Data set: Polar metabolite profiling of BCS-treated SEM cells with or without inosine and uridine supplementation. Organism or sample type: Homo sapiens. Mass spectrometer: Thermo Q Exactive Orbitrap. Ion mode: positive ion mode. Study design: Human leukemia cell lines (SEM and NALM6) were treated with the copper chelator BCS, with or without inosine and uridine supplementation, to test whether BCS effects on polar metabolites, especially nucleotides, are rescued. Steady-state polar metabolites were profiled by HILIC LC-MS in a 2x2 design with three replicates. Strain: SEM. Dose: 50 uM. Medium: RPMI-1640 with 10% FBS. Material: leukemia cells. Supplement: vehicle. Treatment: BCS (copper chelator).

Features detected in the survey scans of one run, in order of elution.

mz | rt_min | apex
237.169 | 14.17 | 4.1e4
175.129 | 14.19 | 1.6e5
185.059 | 14.19 | 7.5e4
621.318 | 14.21 | 2.9e5
175.056 | 14.21 | 2.6e5
119.085 | 14.21 | 2.1e5
175.182 | 14.21 | 1.8e5
709.647 | 14.25 | 1.6e5
618.323 | 14.25 | 4.3e4
706.368 | 14.27 | 5.8e4
157.170 | 14.29 | 1.3e5
714.642 | 14.29 | 6.5e4
614.482 | 14.31 | 4.2e4
712.150 | 14.35 | 9.2e4
185.136 | 14.37 | 8.7e4
712.077 | 14.37 | 7.5e4
506.257 | 14.39 | 4.5e4
189.135 | 14.41 | 2.5e5
766.697 | 14.41 | 5.9e4
531.059 | 14.41 | 5.4e4
185.119 | 14.43 | 6.9e4
185.120 | 14.43 | 4.9e4
461.207 | 14.43 | 4.7e4
827.754 | 14.47 | 7.0e4
526.104 | 14.49 | 7.1e4
621.693 | 14.51 | 1.2e5
343.295 | 14.51 | 4.4e4
621.066 | 14.53 | 9.6e4
244.932 | 14.53 | 5.4e4
714.809 | 14.53 | 5.4e4
711.934 | 14.55 | 6.9e4
185.136 | 14.57 | 5.1e4
711.862 | 14.60 | 5.1e4
118.089 | 14.62 | 9.0e4
712.007 | 14.68 | 6.5e4
710.649 | 14.70 | 6.4e4
391.960 | 14.70 | 4.3e4
119.086 | 14.72 | 2.1e5
712.506 | 14.74 | 8.0e4
262.050 | 14.76 | 6.0e4
157.074 | 14.78 | 4.1e4
714.559 | 14.82 | 5.5e4
234.149 | 14.82 | 4.0e4
712.149 | 14.86 | 6.5e4
621.192 | 14.88 | 2.1e5
828.757 | 14.88 | 4.8e4
712.219 | 14.92 | 7.8e4
706.368 | 14.96 | 6.0e4
712.007 | 15.02 | 6.6e4
430.000 | 15.06 | 2.1e5
710.507 | 15.06 | 1.1e5
160.076 | 15.06 | 9.6e4
450.930 | 15.06 | 8.1e4
711.935 | 15.06 | 7.3e4
133.097 | 15.06 | 4.5e4
456.938 | 15.08 | 8.8e4
434.956 | 15.10 | 1.2e5
706.224 | 15.14 | 6.4e4
310.110 | 15.16 | 5.0e4
712.362 | 15.20 | 7.8e4
119.086 | 15.22 | 2.0e5
710.650 | 15.28 | 5.3e4
147.076 | 15.32 | 9.7e4
396.915 | 15.32 | 6.0e4
766.698 | 15.32 | 4.8e4
188.092 | 15.36 | 5.3e4
993.305 | 15.36 | 4.7e4
714.643 | 15.38 | 5.6e4
192.050 | 15.42 | 5.5e4
310.310 | 15.46 | 5.1e4
712.007 | 15.50 | 5.7e4
134.056 | 15.52 | 6.0e4
711.934 | 15.52 | 5.0e4
712.076 | 15.56 | 7.6e4
116.045 | 15.56 | 6.2e4
232.093 | 15.56 | 4.3e4
119.085 | 15.58 | 1.8e5
993.506 | 15.58 | 5.5e4
706.224 | 15.65 | 6.7e4
798.997 | 15.69 | 1.0e5
828.757 | 15.69 | 5.2e4
993.304 | 15.73 | 4.9e4
152.057 | 15.73 | 4.8e4
144.102 | 15.83 | 4.5e4
180.175 | 15.83 | 4.2e4
104.071 | 15.85 | 4.2e5
993.907 | 15.87 | 4.4e4
993.706 | 15.93 | 6.3e4
712.505 | 15.93 | 4.4e4
283.078 | 15.95 | 5.3e4
618.323 | 16.03 | 7.3e4
705.938 | 16.03 | 4.5e4
119.086 | 16.11 | 1.9e5
176.103 | 16.15 | 7.5e4
712.362 | 16.17 | 6.3e4
230.027 | 16.17 | 4.0e4
400.887 | 16.19 | 4.9e4
304.899 | 16.19 | 4.8e4
993.305 | 16.21 | 4.3e4
827.754 | 16.23 | 4.2e4
